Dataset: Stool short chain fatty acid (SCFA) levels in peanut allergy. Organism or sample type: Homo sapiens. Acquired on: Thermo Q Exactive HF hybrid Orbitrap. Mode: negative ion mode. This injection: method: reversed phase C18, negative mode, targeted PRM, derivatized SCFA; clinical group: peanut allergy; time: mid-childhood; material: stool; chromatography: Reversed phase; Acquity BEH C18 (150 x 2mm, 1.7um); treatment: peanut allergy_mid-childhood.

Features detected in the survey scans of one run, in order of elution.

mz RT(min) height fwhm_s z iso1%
315.1815 7.74 1.2e4 3 - -
420.2146 7.74 1.0e4 3 - -
379.1766 7.74 1.0e4 2 - -
207.8776 7.74 7.6e3 19 - -
189.1127 7.74 1.2e4 25 - -
256.0496 7.74 1.0e4 3 - -
300.0628 7.74 8.7e3 3 - -
174.9967 7.75 8.5e3 16 - -
170.9864 7.75 1.3e4 1 - -
155.8648 7.75 7.1e3 3 - -
294.9860 7.75 6.2e3 8 - -
403.1263 7.75 6.2e3 3 - -
364.1420 7.76 1.3e4 2 - -
256.8464 7.76 6.8e3 62 - -
229.9009 7.76 6.0e3 2 - -
164.9280 7.76 1.1e4 4 - -
314.8742 7.76 7.0e3 9 - -
297.0168 7.76 6.0e3 7 - -
193.0501 7.77 2.7e4 3 - -
173.0025 7.77 1.7e4 66 - -
274.0204 7.77 7.4e3 35 - -
379.0039 7.77 6.7e3 3 - -
369.0194 7.78 6.5e3 9 - -
316.1352 7.79 6.1e3 4 - -
407.1213 7.79 3.8e4 3 1 18
185.9683 7.80 7.7e3 2 - -
429.8601 7.80 6.5e3 10 - -
346.9975 7.80 6.4e3 11 - -
405.0010 7.80 6.2e3 5 - -
291.8839 7.80 6.1e3 4 - -
226.8976 7.80 6.1e3 3 - -
155.9306 7.80 6.0e3 4 - -
213.0153 7.81 3.3e4 46 - -
311.0163 7.81 7.2e3 34 - -
295.0212 7.81 6.8e3 12 - -
449.0072 7.81 6.7e3 4 - -
259.0209 7.81 6.5e3 5 - -
284.0713 7.82 1.3e4 3 - -
302.1822 7.82 7.3e3 3 - -
343.0225 7.82 6.7e3 4 - -
385.1695 7.82 1.2e4 2 - -
355.8621 7.82 6.1e3 5 - -
207.8769 7.83 6.6e3 4 - -
230.9887 7.83 6.4e3 9 - -
174.9982 7.83 8.5e3 6 - -
229.9371 7.83 6.0e3 2 - -
365.0080 7.84 7.0e3 11 - -
347.0339 7.84 6.0e3 3 - -
333.1209 7.85 6.9e3 2 - -
155.9306 7.85 6.9e3 7 - -
301.0318 7.85 7.1e3 21 - -
184.8950 7.85 6.7e3 12 - -
166.9261 7.86 9.9e3 28 - -
355.0038 7.86 6.1e3 5 - -
333.0020 7.86 6.1e3 2 - -
376.9849 7.86 1.3e4 4 - -
326.0998 7.86 6.8e3 2 - -
201.1128 7.86 4.0e4 10 - -
170.9867 7.86 1.8e4 7 - -
190.9931 7.86 1.4e4 4 - -
213.8729 7.86 6.6e3 6 - -
308.1447 7.87 3.1e4 3 - -
316.0707 7.87 3.0e4 4 - -
343.0898 7.87 2.9e4 3 - -
248.0677 7.87 1.2e4 3 - -
318.0678 7.87 1.1e4 3 - -
286.0795 7.87 1.0e4 2 - -
321.9236 7.87 7.2e3 5 - -
273.0006 7.87 7.0e3 9 - -
235.8636 7.87 1.3e4 3 - -
313.0985 7.87 9.4e3 2 - -
175.0181 7.87 7.7e3 12 - -
333.9385 7.87 6.7e3 10 - -
273.0633 7.88 3.7e4 3 - -
305.1258 7.88 1.8e4 3 - -
378.9827 7.88 8.2e3 2 - -
264.9944 7.88 6.7e3 5 - -
297.0168 7.88 6.5e3 2 - -
209.9196 7.88 6.0e3 6 - -
235.9903 7.88 2.2e4 14 - -
331.9524 7.88 1.1e4 9 - -
226.9004 7.88 7.3e3 12 - -
183.0069 7.88 6.8e3 2 - -
329.9554 7.89 1.5e4 11 - -
344.1255 7.89 1.4e4 2 - -
297.0369 7.89 9.4e3 42 - -
279.0100 7.89 6.0e3 4 - -
191.0192 7.89 6.0e3 28 - -
190.9932 7.89 1.4e4 8 - -
456.1894 7.89 8.5e3 2 - -
200.9191 7.89 8.2e3 9 - -
429.8600 7.89 7.0e3 3 - -
310.0796 7.90 1.0e4 2 - -
339.9840 7.90 7.9e3 6 - -
319.9265 7.90 6.4e3 5 - -
352.9881 7.90 6.2e3 4 - -
170.9867 7.90 1.5e4 2 - -
171.1020 7.90 1.2e4 27 - -
362.8760 7.91 1.2e4 64 - -
283.0608 7.91 1.2e4 2 - -
209.1120 7.91 8.0e3 2 - -
159.1018 7.91 6.1e3 6 - -
309.8704 7.91 6.1e3 5 - -
297.0006 7.91 6.3e3 7 - -
285.0168 7.92 9.9e3 43 - -
216.9370 7.92 9.6e3 62 - -
347.0339 7.92 7.0e3 3 - -
245.0243 7.92 6.3e3 3 - -
256.9191 7.92 6.2e3 2 - -
321.0665 7.92 4.0e4 3 - -
322.9980 7.92 1.2e4 5 - -
168.0295 7.92 8.4e3 25 - -
318.9190 7.92 8.4e3 3 - -
399.9202 7.92 7.2e3 6 - -
186.9819 7.92 7.0e3 15 - -
308.8903 7.93 3.3e4 3 - -
266.9479 7.93 2.1e4 4 - -
328.9479 7.93 1.8e4 3 - -
237.9447 7.93 1.5e4 3 - -
298.9961 7.93 1.1e4 40 - -
252.0126 7.93 1.1e4 4 - -
223.0914 7.93 2.7e4 3 - -
201.0149 7.93 1.7e4 4 - -
368.0739 7.93 1.3e4 3 - -
206.0068 7.94 2.2e4 3 - -
354.0712 7.94 2.0e4 3 - -
310.8873 7.94 2.0e4 3 - -
300.8585 7.94 9.2e3 3 - -
175.9927 7.94 3.8e4 3 - -
322.0603 7.94 2.8e4 3 - -
349.0793 7.94 1.9e4 3 - -
322.0684 7.94 1.6e4 3 - -
298.8614 7.94 9.1e3 3 - -
222.8990 7.94 7.8e3 1 - -
404.0197 7.94 6.9e3 2 - -
295.0412 7.94 6.2e3 11 - -
196.9214 7.95 1.7e4 65 - -
193.0865 7.95 1.5e4 2 - -
338.0092 7.95 1.1e4 3 - -
239.0924 7.95 9.0e3 2 - -
324.0574 7.95 8.9e3 3 - -
311.1690 7.95 2.1e4 28 - -
231.0086 7.95 7.9e3 62 - -
273.0006 7.95 7.0e3 3 - -
318.9615 7.95 7.3e3 2 - -
179.0344 7.95 6.7e3 4 - -
316.9635 7.96 9.3e3 3 - -
362.9413 7.96 6.8e3 4 - -
248.9794 7.96 8.1e3 11 - -
207.8773 7.97 7.7e3 7 - -
183.0069 7.97 6.3e3 5 - -
257.9191 7.97 6.2e3 6 - -
182.8994 7.97 2.1e4 65 - -
264.9944 7.97 6.9e3 2 - -
225.9156 7.97 6.6e3 2 - -
180.8119 7.97 6.2e3 2 - -
235.8611 7.98 2.2e4 8 - -
417.0009 7.98 1.0e4 26 - -
317.8306 7.98 6.8e3 36 - -
310.0016 7.98 7.8e3 10 - -
445.0321 7.98 6.5e3 2 - -
235.9921 7.99 1.5e4 3 - -
174.9976 7.99 9.0e3 8 - -
458.2052 7.99 9.0e3 2 - -
188.9326 7.99 6.2e3 1 - -
358.9952 7.99 9.4e3 32 - -
259.8562 7.99 7.6e3 9 - -
205.0090 8.00 2.5e4 15 - -
323.0789 8.00 2.3e4 3 - -
187.0182 8.00 1.6e4 20 - -
219.0448 8.00 1.2e4 43 - -
376.1517 8.00 1.1e4 2 - -
316.1352 8.00 1.1e4 6 - -
313.0120 8.00 1.0e4 12 - -
252.9940 8.00 7.5e3 62 - -
213.8730 8.00 7.0e3 2 - -
301.0318 8.00 6.8e3 6 - -
185.0813 8.00 1.6e4 2 - -
256.9855 8.00 1.4e4 12 - -
180.8126 8.00 8.4e3 3 - -
382.9988 8.00 6.3e3 3 - -
283.0012 8.00 1.4e4 40 - -
331.0025 8.00 8.8e3 19 - -
170.9868 8.01 1.7e4 6 - -
319.0224 8.01 1.4e4 11 - -
341.0040 8.01 1.4e4 8 - -
333.0181 8.02 2.7e4 19 - -
238.9948 8.02 2.5e4 2 - -
326.9889 8.03 2.8e4 1 - -
336.9929 8.03 2.8e4 3 - -
263.0050 8.04 3.9e4 4 - -
395.0200 8.04 3.4e4 3 - -
263.1570 8.05 3.6e4 4 - -
452.9233 8.06 3.4e4 6 - -
152.0456 8.07 3.6e4 3 - -
435.1193 8.07 3.3e4 4 - -
166.9235 8.07 3.1e4 70 - -
252.9033 8.10 3.5e4 4 - -
196.9213 8.10 2.5e4 1 - -
197.8075 8.10 2.2e4 2 - -
248.0677 8.10 2.1e4 2 - -
178.0503 8.10 1.7e4 1 - -
182.8995 8.10 1.5e4 3 - -
156.8940 8.10 1.5e4 2 - -
178.8147 8.10 3.7e4 16 - -
171.0067 8.10 2.7e4 3 - -
308.1255 8.10 2.4e4 3 - -
282.9538 8.10 1.7e4 2 - -
196.9465 8.10 1.4e4 2 - -
202.9860 8.11 2.9e4 2 - -
255.8223 8.11 2.9e4 2 - -
257.8193 8.11 2.0e4 2 - -
197.9626 8.11 1.6e4 3 - -
299.9193 8.11 1.3e4 2 - -
309.8567 8.11 1.2e4 1 - -
327.9743 8.11 1.2e4 2 - -
169.8328 8.11 4.0e4 2 - -
234.7614 8.11 2.8e4 3 - -
265.8511 8.11 2.2e4 1 - -
265.9106 8.11 1.9e4 1 - -
325.8623 8.11 1.3e4 2 - -
153.9324 8.11 1.3e4 1 - -
166.0138 8.11 1.0e4 2 - -
232.7632 8.11 3.8e4 4 - -
209.8334 8.11 3.1e4 2 - -
254.9899 8.11 1.7e4 1 - -
237.9241 8.11 1.6e4 1 - -
241.8918 8.11 1.5e4 1 - -
186.9983 8.11 1.3e4 2 - -
343.8673 8.11 1.2e4 1 - -
267.9090 8.11 8.3e3 1 - -
230.7661 8.12 3.2e4 3 - -
163.8966 8.12 3.1e4 3 - -
311.1689 8.12 2.4e4 3 - -
341.0043 8.12 2.3e4 4 - -
281.0254 8.12 1.5e4 1 - -
282.9498 8.12 1.4e4 1 - -
152.9960 8.12 1.2e4 2 - -
375.8784 8.12 1.0e4 1 - -
285.0169 8.12 9.6e3 1 - -
171.8314 8.12 9.1e3 1 - -
176.8166 8.12 2.7e4 4 - -
187.0970 8.12 1.6e4 2 - -
329.0071 8.12 1.6e4 2 - -
413.0258 8.12 1.3e4 2 - -
272.9804 8.12 1.3e4 2 - -
219.8627 8.12 8.5e3 1 - -
228.1251 8.13 3.3e4 4 - -
230.9856 8.13 3.0e4 3 - -
317.0563 8.13 2.4e4 2 - -
180.9887 8.13 2.1e4 3 - -
256.0563 8.13 2.0e4 2 - -
350.8587 8.13 1.7e4 2 - -
362.8756 8.13 1.2e4 1 - -
265.0305 8.13 1.1e4 2 - -
326.9888 8.13 1.9e4 1 - -
172.9407 8.13 1.7e4 2 - -
208.0722 8.13 1.5e4 2 - -
334.0253 8.14 3.6e4 2 - -
331.9327 8.14 3.5e4 5 - -
307.0315 8.14 2.1e4 1 - -
399.0098 8.14 1.8e4 3 - -
369.0192 8.14 1.7e4 1 - -
319.0388 8.14 2.9e4 2 - -
253.0106 8.15 2.6e4 4 - -
165.0185 8.15 2.5e4 3 - -
355.0201 8.15 2.3e4 3 - -
315.1275 8.15 2.1e4 3 - -
289.1001 8.15 3.5e4 2 - -
199.0067 8.15 3.1e4 2 - -
173.0024 8.15 3.0e4 4 - -
334.9974 8.15 2.2e4 3 - -
185.9155 8.15 2.0e4 4 - -
333.0349 8.16 4.0e4 2 - -
263.0050 8.16 3.6e4 3 - -
196.9838 8.16 2.4e4 4 - -
257.9137 8.16 3.9e4 5 - -
361.9982 8.16 3.7e4 3 - -
206.9884 8.17 4.0e4 8 - -
367.0038 8.17 4.0e4 5 - -
449.1349 8.17 3.0e4 2 - -
191.9458 8.17 3.4e4 6 - -
306.9193 8.17 3.3e4 13 - -
197.0755 8.18 3.5e4 9 - -
212.9953 8.18 3.4e4 48 - -
304.9869 8.19 3.9e4 5 - -
365.8840 8.19 3.6e4 62 - -
335.8913 8.19 3.5e4 31 - -
203.9364 8.19 2.8e4 68 - -
321.9849 8.20 4.0e4 3 - -
322.9745 8.20 3.8e4 3 - -
320.0655 8.20 3.6e4 3 - -
196.9838 8.20 3.5e4 2 - -
324.0137 8.21 3.6e4 2 - -
228.1881 8.21 3.4e4 2 - -
356.9822 8.21 2.5e4 2 - -
229.0101 8.21 2.1e4 6 - -
213.0153 8.22 3.0e4 60 - -
173.0025 8.22 2.9e4 50 - -
407.2808 8.22 2.4e4 2 - -
192.9889 8.22 2.3e4 20 - -
187.0182 8.22 1.9e4 14 - -
219.1312 8.22 3.1e4 1 - -
212.9789 8.22 2.5e4 44 - -
168.9886 8.22 2.2e4 3 - -
239.0147 8.22 2.2e4 10 - -
299.9193 8.22 1.9e4 27 - -
208.9342 8.23 3.9e4 72 - -
275.8799 8.23 3.6e4 62 - -
346.9535 8.23 2.7e4 2 - -
178.9771 8.23 2.0e4 59 - -
279.9549 8.23 1.8e4 38 - -
191.9458 8.23 3.0e4 35 - -
194.0566 8.23 2.0e4 39 - -
163.9406 8.23 1.7e4 3 - -
272.9806 8.23 1.6e4 19 - -
256.9855 8.23 1.6e4 3 - -
246.8864 8.24 2.7e4 59 - -
265.9108 8.24 1.9e4 59 - -
273.9186 8.24 1.5e4 44 - -
173.0225 8.24 1.3e4 59 - -
162.8383 8.24 1.3e4 27 - -
160.8412 8.24 1.1e4 20 - -
181.0095 8.24 7.6e3 5 - -
185.0062 8.24 6.9e3 8 - -
198.9995 8.24 2.9e4 21 - -
350.8587 8.24 1.4e4 57 - -
203.8441 8.24 1.0e4 58 - -
187.8731 8.24 1.0e4 44 - -
342.8251 8.24 9.3e3 23 - -
158.8923 8.24 7.9e3 8 - -
279.0100 8.24 7.4e3 5 - -
230.7662 8.25 3.5e4 9 - -
271.9214 8.25 3.3e4 60 - -
180.9229 8.25 2.1e4 9 - -
235.9890 8.25 1.9e4 5 - -
257.0255 8.25 1.5e4 44 - -
189.9206 8.25 1.4e4 32 - -
236.7587 8.25 1.3e4 6 - -
174.9257 8.25 1.2e4 23 - -
166.9071 8.25 1.2e4 10 - -
253.0305 8.25 1.2e4 2 - -
192.8899 8.25 1.1e4 6 - -
219.8624 8.25 1.0e4 42 - -
262.9762 8.25 9.6e3 8 - -
184.8948 8.25 8.4e3 4 - -
265.0307 8.25 8.4e3 11 - -
207.9833 8.25 6.8e3 2 - -
232.6890 8.25 6.3e3 1 - -
234.7614 8.25 3.0e4 7 - -
316.1352 8.25 1.3e4 5 - -
180.8990 8.25 1.2e4 8 - -
287.9058 8.25 1.2e4 58 - -
232.9446 8.25 1.1e4 55 - -
188.9326 8.25 9.4e3 7 - -
150.9460 8.25 9.3e3 15 - -
322.8871 8.25 8.8e3 35 - -
263.0151 8.25 8.4e3 11 - -
445.1118 8.25 2.9e4 3 - -
301.9185 8.25 1.6e4 58 - -
154.9953 8.25 8.9e3 42 - -
310.1603 8.26 1.6e4 3 - -
170.9867 8.26 1.4e4 3 - -
488.8291 8.26 1.1e4 13 - -
155.9306 8.26 9.3e3 2 - -
325.9013 8.26 8.2e3 4 - -
186.9289 8.26 7.9e3 6 - -
154.9228 8.26 1.9e4 59 - -
375.8783 8.26 1.0e4 56 - -
295.0411 8.26 7.9e3 2 - -
377.0445 8.26 7.2e3 3 - -
241.8825 8.27 2.2e4 58 - -
164.9280 8.27 1.3e4 8 - -
307.8908 8.27 9.6e3 31 - -
155.0117 8.27 7.5e3 3 - -
222.8990 8.27 7.0e3 6 - -
362.9413 8.27 7.9e3 6 - -
369.0193 8.27 6.6e3 3 - -
171.8310 8.28 3.9e4 4 - -
324.8590 8.28 1.0e4 12 - -
226.9178 8.28 9.5e3 41 - -
207.0247 8.28 8.9e3 42 - -
186.8875 8.28 7.8e3 14 - -
339.9086 8.28 8.1e3 3 - -
243.0091 8.28 6.7e3 4 - -
234.1580 8.28 6.7e3 6 - -
333.9384 8.28 6.4e3 6 - -
235.8619 8.29 2.2e4 17 - -
170.9864 8.29 1.2e4 2 - -
226.9273 8.29 6.5e3 3 - -
228.1603 8.29 2.9e4 4 - -
236.9791 8.29 2.1e4 24 - -
440.1945 8.29 6.9e3 2 - -
343.0226 8.29 6.6e3 8 - -
168.0295 8.29 6.6e3 3 - -
299.0266 8.29 2.1e4 2 - -
288.1104 8.29 7.9e3 2 - -
180.8121 8.29 7.4e3 5 - -
259.9338 8.29 7.4e3 4 - -
218.9631 8.29 6.7e3 4 - -
